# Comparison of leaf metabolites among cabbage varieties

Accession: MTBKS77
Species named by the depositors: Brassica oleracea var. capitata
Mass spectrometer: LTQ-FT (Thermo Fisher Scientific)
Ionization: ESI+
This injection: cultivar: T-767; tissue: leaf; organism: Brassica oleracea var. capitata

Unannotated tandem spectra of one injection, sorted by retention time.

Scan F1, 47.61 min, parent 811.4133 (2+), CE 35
m/z 736.628 | i 100
m/z 680.102 | i 48
m/z 737.514 | i 21
m/z 1165.579 | i 17
m/z 680.877 | i 14
m/z 1164.518 | i 14
m/z 666.139 | i 12
m/z 722.746 | i 12
m/z 788.656 | i 10
m/z 1066.529 | i 9
m/z 728.117 | i 7
m/z 1222.539 | i 7
m/z 788.021 | i 7
m/z 794.033 | i 7

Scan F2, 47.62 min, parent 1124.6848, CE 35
m/z 1066.637 | i 100
m/z 1065.642 | i 36
m/z 1106.699 | i 21
m/z 1105.842 | i 12
m/z 995.644 | i 7

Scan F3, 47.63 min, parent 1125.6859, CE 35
m/z 1066.573 | i 100
m/z 1067.637 | i 68
m/z 1106.629 | i 22
m/z 1107.651 | i 17
m/z 995.655 | i 7
m/z 996.677 | i 4

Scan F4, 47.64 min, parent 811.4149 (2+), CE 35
m/z 736.606 | i 100
m/z 680.542 | i 34
m/z 679.760 | i 26
m/z 737.417 | i 17
m/z 788.095 | i 16
m/z 1164.498 | i 15
m/z 722.686 | i 14
m/z 1165.568 | i 12
m/z 666.146 | i 12
m/z 793.222 | i 7
m/z 1065.477 | i 7
m/z 1221.537 | i 6
m/z 1066.471 | i 5
m/z 994.455 | i 5

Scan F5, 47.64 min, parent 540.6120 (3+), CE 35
m/z 482.969 | i 100
m/z 345.375 | i 62
m/z 247.558 | i 55
m/z 474.427 | i 52
m/z 523.217 | i 51
m/z 736.431 | i 44
m/z 408.487 | i 40
m/z 327.155 | i 29
m/z 624.428 | i 29
m/z 510.533 | i 25
m/z 484.729 | i 21
m/z 808.319 | i 20
m/z 609.543 | i 19
m/z 180.906 | i 18

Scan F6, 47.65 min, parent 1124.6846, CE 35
m/z 1066.659 | i 100
m/z 1065.670 | i 89
m/z 1106.643 | i 26
m/z 1105.707 | i 21
m/z 995.645 | i 8
m/z 994.569 | i 7

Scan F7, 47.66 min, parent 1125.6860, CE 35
m/z 1067.622 | i 100
m/z 1066.568 | i 66
m/z 1107.665 | i 23
m/z 1106.675 | i 15
m/z 996.573 | i 7
m/z 995.563 | i 5
m/z 1039.682 | i 4

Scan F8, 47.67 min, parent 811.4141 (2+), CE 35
m/z 736.690 | i 100
m/z 680.485 | i 34
m/z 679.774 | i 23
m/z 788.112 | i 16
m/z 737.523 | i 16
m/z 1164.510 | i 15
m/z 1165.487 | i 13
m/z 723.017 | i 11
m/z 666.216 | i 10
m/z 793.682 | i 8
m/z 1222.642 | i 7
m/z 788.916 | i 7
m/z 1065.499 | i 7
m/z 1221.504 | i 6

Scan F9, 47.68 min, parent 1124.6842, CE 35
m/z 1065.677 | i 100
m/z 1066.623 | i 87
m/z 1105.661 | i 25
m/z 1106.649 | i 21
m/z 994.603 | i 8
m/z 995.581 | i 7

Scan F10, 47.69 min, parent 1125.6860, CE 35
m/z 1067.628 | i 100
m/z 1066.609 | i 55
m/z 1107.634 | i 26
m/z 1106.629 | i 11
m/z 996.565 | i 6
m/z 1039.558 | i 4

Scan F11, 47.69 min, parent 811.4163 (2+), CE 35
m/z 736.611 | i 100
m/z 680.076 | i 49
m/z 1164.539 | i 16
m/z 737.521 | i 15
m/z 788.575 | i 15
m/z 666.079 | i 15
m/z 1165.601 | i 13
m/z 787.858 | i 11
m/z 722.352 | i 8
m/z 723.132 | i 8
m/z 1065.536 | i 8
m/z 680.847 | i 7
m/z 793.967 | i 7
m/z 1221.544 | i 7

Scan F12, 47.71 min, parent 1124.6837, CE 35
m/z 1066.641 | i 100
m/z 1065.672 | i 97
m/z 1106.661 | i 27
m/z 1105.698 | i 23
m/z 994.498 | i 7
m/z 995.559 | i 7
m/z 1038.651 | i 5
